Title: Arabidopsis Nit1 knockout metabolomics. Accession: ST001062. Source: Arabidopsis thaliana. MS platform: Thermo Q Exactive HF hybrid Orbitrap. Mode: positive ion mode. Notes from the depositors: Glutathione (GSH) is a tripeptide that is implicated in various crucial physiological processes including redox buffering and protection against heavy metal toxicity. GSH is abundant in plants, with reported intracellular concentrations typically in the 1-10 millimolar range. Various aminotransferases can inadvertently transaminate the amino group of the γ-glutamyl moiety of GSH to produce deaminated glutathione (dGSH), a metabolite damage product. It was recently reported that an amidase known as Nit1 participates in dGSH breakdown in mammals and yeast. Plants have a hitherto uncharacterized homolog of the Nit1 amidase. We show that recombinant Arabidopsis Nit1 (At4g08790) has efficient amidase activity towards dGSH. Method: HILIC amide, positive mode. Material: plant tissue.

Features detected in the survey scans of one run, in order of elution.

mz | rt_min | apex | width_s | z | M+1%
143.129 | 8.92 | 5.2e5 | 2 | - | -
118.065 | 8.94 | 1.9e6 | 2 | 1 | 10
219.171 | 8.94 | 1.6e6 | 4 | 1 | 11
482.108 | 8.94 | 1.0e6 | 2 | 1 | 20
310.113 | 8.94 | 7.1e5 | 3 | 1 | 14
348.071 | 8.95 | 2.1e6 | 4 | 1 | 10
301.115 | 8.95 | 1.0e6 | 2 | - | -
84.044 | 8.95 | 8.7e5 | 3 | - | -
291.069 | 8.95 | 6.4e5 | 2 | - | -
88.076 | 8.95 | 2.9e6 | 4 | - | -
289.224 | 8.95 | 7.9e5 | 4 | 1 | 15
157.134 | 8.96 | 2.5e6 | 3 | 1 | 9
156.150 | 8.96 | 1.9e6 | 4 | 1 | 9
193.132 | 8.96 | 1.1e6 | 4 | 2 | 18
175.157 | 8.96 | 6.3e5 | 4 | 1 | 8
260.197 | 8.97 | 6.0e5 | 3 | 1 | 8
170.093 | 8.98 | 3.5e6 | 12 | - | -
615.176 | 8.98 | 2.9e6 | 3 | 1 | 23
101.079 | 8.98 | 5.1e5 | 33 | - | -
77.021 | 8.98 | 1.0e6 | 3 | - | -
258.110 | 8.98 | 9.4e5 | 8 | 1 | 11
77.022 | 8.98 | 6.3e5 | 3 | - | -
236.648 | 8.98 | 5.4e5 | 3 | - | -
179.049 | 8.98 | 5.3e5 | 3 | - | -
346.047 | 9.00 | 2.9e6 | 5 | 1 | 11
637.157 | 9.00 | 1.1e6 | 4 | 1 | 28
156.113 | 9.01 | 6.5e5 | 26 | - | -
88.076 | 9.01 | 2.9e6 | 9 | - | -
206.152 | 9.02 | 3.0e6 | 5 | 2 | 26
365.106 | 9.02 | 2.1e6 | 2 | 1 | 12
188.151 | 9.02 | 1.9e6 | 3 | 1 | 7
118.065 | 9.02 | 1.9e6 | 6 | - | -
381.080 | 9.02 | 1.0e6 | 3 | 1 | 13
231.098 | 9.02 | 7.3e5 | 4 | 1 | 11
170.118 | 9.02 | 6.8e5 | 17 | - | -
325.044 | 9.04 | 1.7e6 | 5 | 1 | 11
310.113 | 9.05 | 6.3e5 | 5 | - | -
266.075 | 9.06 | 4.6e6 | 4 | 1 | 10
282.049 | 9.06 | 1.5e6 | 4 | 1 | 12
369.250 | 9.07 | 3.7e6 | 3 | 1 | 22
188.140 | 9.07 | 1.6e6 | 3 | - | -
233.655 | 9.07 | 1.5e6 | 4 | 2 | 29
296.161 | 9.08 | 7.7e5 | 4 | - | -
172.121 | 9.09 | 2.5e6 | 3 | 2 | 18
146.064 | 9.10 | 4.9e6 | 14 | - | -
343.234 | 9.10 | 1.6e6 | 3 | 1 | 15
88.076 | 9.11 | 2.8e6 | 9 | - | -
204.171 | 9.11 | 6.1e5 | 3 | - | -
226.647 | 9.11 | 5.4e5 | 3 | - | -
219.145 | 9.12 | 2.2e6 | 3 | - | -
304.151 | 9.12 | 4.4e6 | 4 | 1 | 11
309.130 | 9.12 | 4.2e6 | 5 | - | -
261.059 | 9.12 | 3.4e6 | 4 | 1 | 10
365.106 | 9.12 | 3.0e6 | 3 | 1 | 11
130.086 | 9.12 | 2.3e6 | 2 | - | -
170.058 | 9.12 | 1.6e6 | 3 | - | -
381.080 | 9.12 | 1.6e6 | 2 | - | -
290.064 | 9.12 | 1.5e6 | 3 | 1 | 19
203.114 | 9.12 | 1.4e6 | 2 | - | -
84.045 | 9.12 | 1.3e6 | 3 | - | -
277.032 | 9.12 | 1.2e6 | 3 | - | -
178.009 | 9.12 | 1.1e6 | 5 | - | -
176.103 | 9.12 | 9.9e5 | 2 | - | -
102.128 | 9.12 | 9.9e5 | 10 | - | -
527.159 | 9.12 | 7.2e5 | 2 | - | -
233.064 | 9.12 | 6.8e5 | 2 | - | -
242.077 | 9.12 | 6.7e5 | 2 | - | -
253.130 | 9.12 | 6.1e5 | 3 | - | -
208.100 | 9.12 | 6.0e5 | 3 | - | -
669.186 | 9.12 | 5.7e5 | 2 | - | -
155.043 | 9.12 | 5.7e5 | 3 | - | -
173.140 | 9.12 | 5.6e5 | 2 | - | -
116.034 | 9.13 | 4.7e6 | 2 | 1 | 5
270.101 | 9.13 | 3.8e6 | 2 | 1 | 9
252.108 | 9.13 | 3.7e6 | 3 | 1 | 11
133.061 | 9.13 | 1.6e6 | 4 | - | -
292.083 | 9.13 | 8.9e5 | 3 | - | -
91.058 | 9.13 | 8.7e5 | 4 | - | -
106.050 | 9.13 | 5.7e5 | 3 | - | -
308.057 | 9.13 | 5.2e5 | 3 | - | -
276.119 | 9.14 | 1.4e6 | 3 | - | -
159.046 | 9.14 | 6.7e5 | 4 | - | -
77.039 | 9.14 | 6.0e5 | 16 | - | -
136.057 | 9.14 | 5.8e5 | 4 | - | -
156.027 | 9.14 | 5.1e6 | 3 | 1 | 5
135.048 | 9.14 | 3.6e6 | 4 | - | -
74.024 | 9.14 | 2.2e6 | 4 | - | -
119.053 | 9.14 | 5.5e5 | 4 | - | -
344.134 | 9.14 | 5.2e5 | 2 | - | -
130.086 | 9.15 | 4.3e6 | 3 | 1 | 9
190.157 | 9.15 | 2.9e6 | 3 | - | -
316.052 | 9.15 | 1.5e6 | 2 | - | -
84.081 | 9.15 | 1.3e6 | 4 | - | -
89.107 | 9.16 | 1.3e6 | 2 | - | -
347.086 | 9.16 | 5.5e5 | 2 | - | -
331.112 | 9.17 | 2.0e6 | 2 | - | -
244.166 | 9.17 | 1.2e6 | 3 | - | -
123.594 | 9.17 | 2.9e6 | 2 | - | -
118.065 | 9.17 | 1.9e6 | 8 | - | -
189.170 | 9.18 | 4.5e6 | 5 | 1 | 8
219.146 | 9.18 | 1.2e6 | 3 | - | -
274.188 | 9.18 | 9.8e5 | 3 | - | -
205.155 | 9.18 | 8.0e5 | 3 | - | -
505.261 | 9.19 | 4.7e6 | 2 | 1 | 19
455.117 | 9.19 | 3.5e6 | 4 | 1 | 20
550.199 | 9.19 | 3.3e6 | 3 | 1 | 19
434.188 | 9.19 | 1.9e6 | 2 | 1 | 17
417.161 | 9.19 | 5.9e5 | 2 | - | -
131.129 | 9.21 | 3.2e6 | 6 | - | -
256.085 | 9.21 | 2.2e6 | 3 | - | -
276.119 | 9.21 | 1.6e6 | 3 | 1 | 11
317.219 | 9.21 | 8.8e5 | 2 | - | -
189.135 | 9.22 | 4.4e6 | 3 | 1 | 8
261.145 | 9.22 | 4.0e6 | 3 | 1 | 12
184.028 | 9.22 | 8.3e5 | 3 | - | -
174.076 | 9.23 | 2.0e6 | 3 | 1 | 6
360.071 | 9.23 | 1.3e6 | 4 | - | -
260.172 | 9.23 | 5.5e5 | 3 | - | -
331.150 | 9.24 | 6.8e5 | 4 | - | -
192.105 | 9.24 | 5.2e5 | 3 | - | -
118.086 | 9.25 | 3.1e6 | 23 | - | -
74.097 | 9.25 | 2.3e6 | 9 | - | -
344.195 | 9.25 | 2.1e6 | 2 | 1 | 17
275.208 | 9.25 | 1.0e6 | 4 | 1 | 13
262.051 | 9.25 | 9.2e5 | 3 | - | -
497.148 | 9.25 | 8.9e5 | 2 | - | -
102.128 | 9.25 | 8.5e5 | 26 | - | -
361.075 | 9.25 | 5.6e5 | 5 | - | -
275.135 | 9.26 | 3.8e6 | 2 | 1 | 12
222.029 | 9.26 | 1.6e6 | 5 | 1 | 7
431.262 | 9.27 | 9.9e5 | 2 | 1 | 24
257.197 | 9.27 | 9.0e5 | 3 | - | -
206.056 | 9.28 | 4.5e6 | 7 | - | -
144.102 | 9.28 | 1.0e6 | 2 | - | -
102.055 | 9.28 | 9.1e5 | 2 | - | -
214.099 | 9.28 | 6.9e5 | 5 | - | -
77.039 | 9.28 | 6.6e5 | 10 | - | -
88.076 | 9.28 | 2.9e6 | 5 | 1 | 7
310.114 | 9.28 | 5.2e5 | 7 | - | -
74.097 | 9.29 | 2.2e6 | 5 | - | -
389.122 | 9.29 | 1.2e6 | 6 | - | -
189.171 | 9.30 | 1.3e6 | 3 | - | -
165.074 | 9.31 | 1.2e6 | 4 | - | -
74.060 | 9.31 | 8.3e5 | 5 | - | -
347.140 | 9.32 | 4.3e6 | 3 | 1 | 14
327.141 | 9.32 | 1.8e6 | 3 | - | -
178.059 | 9.32 | 8.6e5 | 4 | - | -
88.076 | 9.33 | 2.8e6 | 2 | - | -
88.076 | 9.35 | 2.8e6 | 3 | - | -
343.124 | 9.36 | 3.9e6 | 2 | 1 | 13
181.071 | 9.36 | 6.9e5 | 2 | - | -
216.095 | 9.36 | 6.4e5 | 48 | - | -
476.162 | 9.36 | 3.5e6 | 3 | 1 | 20
381.080 | 9.36 | 1.8e6 | 3 | - | -
388.182 | 9.36 | 1.4e6 | 3 | - | -
707.223 | 9.36 | 1.4e6 | 3 | 1 | 27
157.075 | 9.36 | 7.9e5 | 5 | - | -
548.172 | 9.37 | 2.7e6 | 4 | 1 | 18
147.077 | 9.37 | 1.2e6 | 3 | - | -
184.066 | 9.37 | 1.0e6 | 10 | - | -
184.083 | 9.37 | 9.0e5 | 14 | - | -
184.065 | 9.37 | 8.8e5 | 17 | - | -
304.151 | 9.37 | 7.6e5 | 3 | - | -
146.064 | 9.39 | 4.6e6 | 29 | - | -
118.065 | 9.40 | 2.0e6 | 5 | - | -
187.126 | 9.40 | 5.7e5 | 3 | - | -
380.167 | 9.40 | 5.6e5 | 4 | - | -
176.116 | 9.41 | 4.2e6 | 3 | - | -
349.231 | 9.41 | 4.0e6 | 2 | 1 | 12
130.098 | 9.41 | 8.9e5 | 3 | - | -
158.092 | 9.41 | 8.3e5 | 3 | - | -
338.186 | 9.41 | 6.7e5 | 2 | - | -
197.101 | 9.42 | 1.2e6 | 3 | - | -
205.130 | 9.42 | 9.8e5 | 4 | - | -
371.213 | 9.42 | 5.5e5 | 2 | - | -
88.076 | 9.42 | 2.9e6 | 13 | - | -
77.039 | 9.43 | 6.3e5 | 10 | - | -
522.204 | 9.46 | 1.4e6 | 2 | 1 | 22
74.097 | 9.46 | 2.5e6 | 7 | - | -
527.159 | 9.46 | 2.3e6 | 3 | 1 | 23
118.065 | 9.47 | 1.9e6 | 8 | 1 | 10
206.056 | 9.48 | 3.8e6 | 10 | 1 | 5
779.937 | 9.48 | 2.6e6 | 2 | - | -
780.271 | 9.48 | 1.7e6 | 2 | - | -
779.770 | 9.48 | 1.6e6 | 2 | 3 | 136
779.602 | 9.48 | 6.2e5 | 2 | 1 | 58
84.081 | 9.49 | 2.2e6 | 2 | - | -
330.179 | 9.49 | 1.2e6 | 3 | 1 | 14
169.095 | 9.49 | 8.7e5 | 2 | - | -
129.102 | 9.49 | 9.3e5 | 3 | - | -
411.272 | 9.51 | 4.2e6 | 3 | 1 | 20
109.029 | 9.51 | 9.5e5 | 3 | - | -
283.019 | 9.51 | 7.4e5 | 4 | - | -
466.086 | 9.51 | 5.5e5 | 3 | - | -
244.093 | 9.52 | 3.2e6 | 2 | 1 | 9
115.087 | 9.54 | 3.8e6 | 3 | 1 | 6
316.164 | 9.54 | 9.8e5 | 3 | 1 | 11
70.065 | 9.54 | 6.7e5 | 3 | - | -
203.103 | 9.56 | 8.8e5 | 6 | - | -
246.156 | 9.56 | 5.8e5 | 2 | - | -
